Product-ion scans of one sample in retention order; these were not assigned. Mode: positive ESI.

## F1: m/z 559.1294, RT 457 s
-----
107.084 1%
171.023 2%
172.040 1%
184.068 2%
194.119 2%
223.051 2%
224.066 2%
225.046 4%
226.047 5%
227.129 1%
274.066 2%
286.996 3%
288.003 2%
300.059 2%
303.024 2%
303.057 2%
304.024 1%
319.189 1%
342.997 2%
357.062 3%
358.070 3%
370.189 1%
477.357 2%
519.286 1%
531.321 2%
552.380 2%
559.130 100%
-----

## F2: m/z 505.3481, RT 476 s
-----
155.087 4%
209.073 3%
239.120 4%
243.000 3%
249.108 5%
254.140 3%
283.002 5%
503.259 5%
503.351 7%
505.348 100%
-----

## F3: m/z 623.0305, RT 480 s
-----
125.993 6%
245.912 4%
247.928 5%
248.972 6%
269.938 7%
274.927 5%
289.943 14%
290.927 8%
291.942 6%
292.930 5%
331.954 11%
349.964 8%
351.957 12%
352.939 8%
353.956 8%
373.960 5%
393.971 28%
395.968 8%
413.974 20%
414.979 6%
415.969 13%
455.995 25%
457.952 5%
457.984 7%
475.981 25%
477.989 45%
493.999 5%
539.865 5%
540.006 100%
540.990 10%
541.037 7%
558.017 37%
559.019 7%
621.392 6%
621.422 9%
623.026 89%
-----

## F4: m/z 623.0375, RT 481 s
-----
254.931 4%
264.265 3%
267.940 3%
270.976 4%
274.914 4%
287.952 5%
289.952 8%
290.012 4%
290.919 4%
291.940 6%
292.920 4%
311.953 4%
329.938 5%
331.950 12%
332.941 3%
333.923 5%
333.949 4%
351.952 7%
353.955 6%
393.969 21%
395.970 6%
413.974 13%
415.976 15%
455.980 23%
457.981 9%
475.993 16%
477.892 3%
477.987 42%
478.981 4%
539.914 8%
540.005 100%
541.009 16%
557.902 3%
558.019 34%
620.404 4%
621.442 6%
-----

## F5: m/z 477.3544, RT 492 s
-----
213.143 3%
219.147 3%
264.835 3%
311.106 3%
391.339 3%
475.331 3%
475.363 3%
477.355 100%
-----

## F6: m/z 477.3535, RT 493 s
-----
96.097 5%
110.068 4%
182.083 4%
284.122 5%
305.116 5%
306.124 9%
475.356 6%
477.354 100%
-----

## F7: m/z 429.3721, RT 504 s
-----
95.090 14%
105.072 12%
109.103 10%
111.119 12%
119.087 14%
125.062 8%
133.099 28%
135.118 9%
137.134 12%
145.071 9%
145.100 18%
147.124 8%
157.102 16%
159.116 21%
160.120 9%
161.131 14%
163.119 8%
163.150 8%
175.112 32%
177.121 8%
177.166 9%
185.131 17%
201.164 14%
211.153 9%
213.144 8%
229.160 14%
239.177 18%
253.192 8%
271.204 14%
303.260 8%
369.318 9%
393.348 40%
394.355 13%
411.362 50%
412.371 14%
429.366 100%
-----

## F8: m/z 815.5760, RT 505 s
-----
95.085 3%
109.104 3%
146.983 21%
164.006 2%
184.074 100%
185.074 9%
207.996 3%
609.523 6%
610.532 2%
631.505 10%
632.512 6%
755.500 21%
756.503 11%
757.516 4%
759.522 2%
811.579 2%
813.542 3%
815.583 5%
-----

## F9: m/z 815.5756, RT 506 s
-----
95.087 3%
109.087 2%
109.105 2%
123.118 3%
146.984 26%
164.008 3%
164.990 3%
184.073 100%
185.074 8%
186.079 3%
207.993 3%
609.516 5%
610.498 2%
621.486 3%
631.462 6%
631.507 16%
632.502 8%
755.496 26%
756.510 15%
757.511 4%
759.532 3%
812.561 2%
812.628 4%
813.519 2%
815.580 9%
-----

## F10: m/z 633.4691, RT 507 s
-----
107.090 3%
156.081 3%
157.110 3%
184.073 5%
189.133 3%
226.937 3%
282.282 3%
310.273 3%
333.215 4%
334.186 4%
507.318 3%
514.323 3%
533.385 4%
602.329 3%
631.265 4%
631.347 7%
631.431 9%
633.467 100%
-----

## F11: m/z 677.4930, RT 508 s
-----
97.057 3%
111.043 3%
169.060 2%
181.124 2%
184.079 4%
200.949 2%
231.224 2%
303.188 2%
316.975 2%
319.155 2%
331.296 3%
349.061 5%
393.228 2%
417.225 5%
419.213 3%
673.458 2%
674.450 4%
675.370 7%
675.405 7%
675.477 5%
675.518 5%
677.490 100%
-----

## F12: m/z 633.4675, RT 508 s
-----
113.066 3%
125.126 3%
140.071 3%
165.163 2%
182.039 2%
233.157 3%
263.232 3%
275.157 3%
282.285 3%
333.200 4%
349.169 4%
351.221 2%
375.204 3%
377.226 2%
435.171 3%
447.235 2%
448.307 2%
617.459 2%
631.425 12%
633.466 100%
-----

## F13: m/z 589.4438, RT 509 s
-----
95.090 3%
127.036 4%
205.163 3%
214.132 3%
249.092 4%
265.138 3%
304.139 3%
305.136 3%
331.146 4%
334.179 3%
337.160 3%
463.276 3%
571.388 4%
586.437 3%
587.378 10%
587.559 6%
589.443 100%
-----

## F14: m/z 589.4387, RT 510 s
-----
137.058 3%
171.069 4%
184.896 3%
188.067 4%
192.146 3%
265.144 3%
291.164 3%
303.147 3%
307.152 4%
307.193 4%
317.152 3%
331.153 3%
337.160 3%
575.294 3%
586.619 3%
587.391 4%
587.440 5%
587.549 3%
589.440 100%
-----

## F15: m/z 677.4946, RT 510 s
-----
129.059 22%
184.076 48%
200.951 29%
267.098 20%
349.058 81%
359.204 19%
363.198 19%
367.244 22%
381.177 21%
391.178 26%
393.211 25%
417.213 21%
418.227 24%
492.337 20%
535.506 23%
585.543 31%
605.265 20%
674.419 25%
674.463 28%
675.473 100%
-----

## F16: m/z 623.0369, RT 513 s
-----
229.024 5%
248.977 4%
274.918 4%
289.915 4%
289.944 5%
290.014 6%
290.922 6%
309.947 4%
331.949 15%
351.964 7%
371.970 5%
393.970 29%
395.973 5%
396.973 4%
413.975 18%
415.973 11%
416.967 5%
455.984 28%
457.985 5%
475.921 5%
475.992 21%
477.995 37%
478.994 5%
539.879 4%
540.009 100%
541.002 9%
558.016 28%
559.027 4%
560.000 5%
619.410 5%
619.465 4%
620.451 7%
621.387 5%
621.443 7%
621.491 7%
623.033 84%
-----

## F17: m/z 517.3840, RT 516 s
-----
233.115 100%
234.118 15%
235.127 4%
517.382 12%
-----

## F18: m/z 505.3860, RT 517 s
-----
106.981 3%
163.122 3%
249.148 3%
502.410 3%
503.304 3%
503.391 3%
505.384 100%
-----

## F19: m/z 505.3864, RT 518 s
-----
132.080 2%
219.097 2%
503.360 5%
505.385 100%
-----

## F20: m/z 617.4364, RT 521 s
-----
97.074 1%
97.103 2%
152.030 2%
194.105 1%
252.272 1%
259.159 2%
305.124 1%
311.962 1%
331.148 14%
331.182 3%
332.134 1%
332.161 2%
333.117 8%
333.164 30%
334.168 3%
335.179 2%
337.244 1%
345.213 3%
346.181 2%
393.957 2%
462.342 2%
463.288 2%
475.982 2%
477.926 1%
478.344 2%
539.983 2%
599.417 1%
614.417 2%
614.566 2%
615.322 1%
615.421 10%
615.497 2%
615.546 2%
617.434 100%
-----

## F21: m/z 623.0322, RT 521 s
-----
223.138 14%
245.950 7%
250.920 7%
274.929 7%
289.947 8%
290.011 7%
291.935 6%
311.939 8%
331.951 14%
333.941 6%
343.154 6%
351.963 13%
353.934 12%
393.971 26%
411.984 7%
413.972 16%
415.973 26%
455.971 16%
457.982 19%
475.995 26%
477.941 16%
477.990 60%
478.990 10%
496.007 9%
539.887 8%
540.008 100%
541.013 22%
558.012 38%
559.028 10%
579.383 7%
619.450 19%
620.455 20%
621.348 8%
621.416 23%
621.485 15%
623.036 100%
-----

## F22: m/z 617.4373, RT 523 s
-----
141.072 2%
223.107 2%
261.090 1%
261.122 2%
261.164 1%
313.256 1%
315.147 2%
317.184 2%
331.151 10%
331.198 2%
332.143 3%
333.168 30%
334.174 6%
335.184 2%
345.192 3%
359.191 2%
387.197 1%
415.943 1%
475.983 2%
477.986 2%
478.026 2%
487.370 1%
539.987 3%
557.953 1%
557.998 2%
558.045 2%
602.039 2%
615.309 3%
615.428 10%
617.438 100%
-----

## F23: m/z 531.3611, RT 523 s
-----
205.094 5%
233.117 5%
234.107 5%
247.130 6%
249.113 8%
249.154 8%
265.063 5%
275.141 10%
289.141 7%
291.276 6%
377.314 5%
529.384 5%
531.368 100%
-----

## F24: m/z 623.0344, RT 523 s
-----
168.007 11%
197.073 9%
287.929 6%
290.921 6%
291.942 5%
309.956 6%
311.944 5%
331.953 13%
333.946 8%
335.214 6%
340.369 7%
351.964 13%
353.944 6%
354.967 6%
373.962 6%
391.960 6%
393.972 26%
413.972 8%
415.976 15%
455.985 26%
457.985 10%
475.994 14%
477.992 32%
478.980 8%
496.000 5%
540.006 100%
557.950 8%
558.014 39%
619.457 10%
620.124 6%
620.445 15%
621.110 7%
621.362 7%
621.465 18%
621.519 10%
623.035 92%
-----

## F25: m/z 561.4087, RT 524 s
-----
114.139 2%
165.091 2%
168.007 2%
171.057 2%
198.187 2%
225.115 3%
249.114 6%
251.126 2%
252.126 2%
275.120 3%
275.173 3%
279.152 3%
303.192 2%
558.303 2%
559.382 6%
561.412 100%
-----

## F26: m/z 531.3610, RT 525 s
-----
158.960 3%
185.096 3%
223.127 3%
225.094 3%
233.113 5%
245.078 3%
247.138 4%
249.103 5%
249.143 23%
261.132 3%
267.154 3%
275.149 3%
473.274 3%
499.364 3%
517.362 3%
529.375 4%
529.427 3%
531.366 100%
-----

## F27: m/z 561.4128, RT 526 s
-----
165.164 2%
211.103 1%
215.098 2%
249.102 2%
251.133 2%
252.122 2%
275.129 14%
276.095 2%
276.128 3%
277.136 3%
277.172 2%
305.167 2%
544.364 2%
558.436 1%
559.348 3%
559.394 9%
559.512 2%
559.556 4%
561.411 100%
-----

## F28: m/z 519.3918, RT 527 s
-----
209.114 8%
233.078 6%
233.116 44%
235.128 20%
260.133 6%
261.133 5%
516.288 6%
516.344 5%
517.328 10%
517.381 30%
519.396 100%
-----

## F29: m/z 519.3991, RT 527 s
-----
158.963 6%
207.092 7%
233.113 27%
235.128 13%
251.086 5%
357.268 7%
517.374 21%
519.402 100%
-----

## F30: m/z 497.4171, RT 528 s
-----
158.962 4%
226.950 5%
228.068 3%
429.321 8%
430.323 3%
494.555 3%
495.373 3%
495.396 4%
497.417 100%
-----

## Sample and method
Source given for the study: animalia
MS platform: maXis
Preparation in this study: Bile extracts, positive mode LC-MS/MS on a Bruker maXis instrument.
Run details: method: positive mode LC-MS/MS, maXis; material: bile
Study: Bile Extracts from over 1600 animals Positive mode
